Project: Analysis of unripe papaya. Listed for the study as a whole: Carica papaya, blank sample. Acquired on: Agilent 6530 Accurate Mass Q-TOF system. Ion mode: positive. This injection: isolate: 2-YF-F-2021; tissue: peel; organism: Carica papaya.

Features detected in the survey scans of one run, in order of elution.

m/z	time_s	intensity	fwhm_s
107.071	1174	1.4e3	3
113.963	1174	1.8e3	19
182.979	1175	1.9e3	4
98.960	1175	1.2e3	1
133.013	1176	1.4e3	6
103.956	1179	1.7e3	10
238.683	1183	1.4e3	4
475.353	1183	1.3e3	4
77.502	1185	1.3e3	31
475.351	1185	1.2e3	18
182.979	1185	1.9e3	10
253.184	1186	1.7e3	4
109.944	1188	1.4e3	48
99.926	1188	1.3e3	3
128.952	1189	1.8e3	61
111.984	1189	1.6e3	58
182.977	1190	1.6e3	11
108.074	1193	1.2e3	12
124.963	1195	1.5e3	12
140.954	1196	2.7e3	54
99.926	1197	1.4e3	16
408.308	1198	1.2e3	5
96.961	1200	1.4e3	92
182.981	1201	1.8e3	9
355.150	1203	3.0e3	5
360.103	1204	1.3e3	4
122.054	1204	3.1e3	21
252.178	1206	2.0e3	4
218.210	1206	2.3e3	5
128.953	1207	1.4e3	3
218.212	1208	1.4e3	2
182.976	1210	1.6e3	3
128.951	1212	1.5e3	3
157.966	1212	1.2e3	2
309.225	1213	1.8e3	3
309.227	1214	2.2e3	8
207.158	1219	2.5e3	8
140.955	1219	2.1e3	6
140.953	1220	2.3e3	2
121.138	1222	1.9e3	13
109.944	1223	1.2e3	14
238.180	1224	3.1e3	12
182.980	1224	1.6e3	2
131.930	1226	1.5e3	59
101.065	1226	1.2e3	9
494.366	1226	3.0e3	7
182.977	1226	1.5e3	2
59.051	1226	1.2e3	9
88.932	1226	1.2e3	23
101.061	1228	1.4e3	2
98.964	1230	1.3e3	8
101.064	1233	1.3e3	2
129.055	1234	2.1e3	12
122.053	1234	3.1e3	21
87.925	1235	1.7e3	83
223.063	1235	1.5e3	20
101.062	1235	1.3e3	3
182.976	1241	1.5e3	4
109.944	1241	1.3e3	22
77.502	1245	1.2e3	11
182.980	1246	1.7e3	2
175.976	1246	1.2e3	13
924.014	1246	2.7e3	21
140.954	1247	2.6e3	34
238.179	1248	2.0e3	15
184.114	1250	1.4e3	10
182.981	1251	1.9e3	5
109.943	1252	1.4e3	3
128.952	1254	1.6e3	33
131.930	1255	1.5e3	29
107.071	1255	1.3e3	1
157.998	1256	1.6e3	3
238.181	1256	1.5e3	3
113.963	1258	1.8e3	51
109.944	1258	1.2e3	9
88.932	1259	1.2e3	36
223.063	1259	1.5e3	13
182.981	1261	1.5e3	3
128.952	1262	1.4e3	12
495.378	1263	1.6e3	5
140.953	1264	2.3e3	11
109.943	1264	1.3e3	6
182.975	1264	1.5e3	2
99.926	1264	1.2e3	20
184.114	1265	1.6e3	12
158.001	1266	2.4e3	63
342.262	1267	2.4e3	3
171.149	1267	1.7e3	11
238.179	1269	2.3e3	14
223.066	1271	1.3e3	3
238.182	1272	1.5e3	3
131.930	1272	1.4e3	16
128.954	1275	1.6e3	9
128.951	1277	1.4e3	3
182.981	1278	1.7e3	3
131.930	1278	1.4e3	15
128.951	1280	1.3e3	10
182.981	1281	1.6e3	2
223.064	1281	1.3e3	9
182.978	1283	1.7e3	5
121.139	1285	2.1e3	9
77.502	1287	1.2e3	2
88.932	1289	1.2e3	9
182.979	1290	1.8e3	9
223.063	1292	1.7e3	18
238.179	1292	1.5e3	24
128.954	1293	1.2e3	7
131.929	1294	1.6e3	5
111.984	1296	1.6e3	26
924.014	1296	3.0e3	21
182.977	1298	1.4e3	3
238.179	1299	1.3e3	2
182.981	1300	1.6e3	5
96.962	1301	1.5e3	25
140.954	1302	2.5e3	42
694.140	1302	1.2e3	14
238.181	1304	1.2e3	6
175.976	1304	1.3e3	12
131.930	1309	1.8e3	49
238.179	1309	1.4e3	6
121.139	1310	2.0e3	7
109.944	1310	1.4e3	49
175.977	1310	1.2e3	6
924.015	1311	2.6e3	18
223.064	1313	1.4e3	15
238.181	1313	1.8e3	4
182.979	1314	1.9e3	12
128.952	1314	1.4e3	13
238.181	1316	1.3e3	2
128.952	1318	1.4e3	6
140.955	1319	2.3e3	11
223.063	1320	1.6e3	22
182.977	1322	1.5e3	5
128.950	1322	1.3e3	5
238.178	1323	1.4e3	6
109.944	1324	1.4e3	17
238.180	1325	1.3e3	2
265.200	1326	1.5e3	5
216.193	1327	1.3e3	2
128.952	1328	1.4e3	43
182.981	1329	1.7e3	2
105.033	1332	1.3e3	6
924.014	1333	2.7e3	21
182.981	1333	1.5e3	2
182.978	1334	1.6e3	4
238.180	1335	1.4e3	10
189.202	1335	1.3e3	3
140.955	1336	2.3e3	64
223.063	1338	1.7e3	4
124.963	1338	1.2e3	13
99.926	1338	1.2e3	2
111.044	1340	2.9e3	5
115.076	1340	1.6e3	10
109.944	1341	1.4e3	18
182.977	1342	1.5e3	7
182.980	1344	1.8e3	8
694.139	1347	1.3e3	5
131.930	1348	1.5e3	22
182.981	1351	1.7e3	4
924.015	1351	2.7e3	22
123.044	1352	1.5e3	6
163.131	1355	1.9e3	3
217.107	1355	1.4e3	15
238.180	1355	1.3e3	19
121.139	1360	2.2e3	21
109.943	1367	1.8e3	7
182.980	1370	1.8e3	18
175.976	1372	1.3e3	5
238.179	1372	1.2e3	2
223.064	1373	2.2e3	19
182.977	1373	1.4e3	3
124.963	1375	1.2e3	8
140.953	1376	2.1e3	2
128.952	1377	1.3e3	17
182.978	1378	1.6e3	3
158.001	1379	1.5e3	16
101.069	1380	1.2e3	1
217.107	1381	1.5e3	33
109.944	1381	1.3e3	28
182.980	1382	1.5e3	3
101.071	1383	1.2e3	11
182.980	1388	1.8e3	7
140.954	1388	2.2e3	17
223.064	1389	2.1e3	18
217.109	1391	1.2e3	3
238.182	1392	1.2e3	2
430.206	1392	1.8e3	4
924.016	1394	2.6e3	21
111.984	1394	1.5e3	55
182.977	1395	1.7e3	2
217.106	1395	1.4e3	7
223.065	1396	1.8e3	1
128.952	1399	1.2e3	19
124.962	1400	1.3e3	7
182.977	1401	1.4e3	1
59.056	1402	1.4e3	2
182.978	1405	1.8e3	19
113.963	1405	1.5e3	47
158.001	1405	1.4e3	9
140.955	1405	1.9e3	3
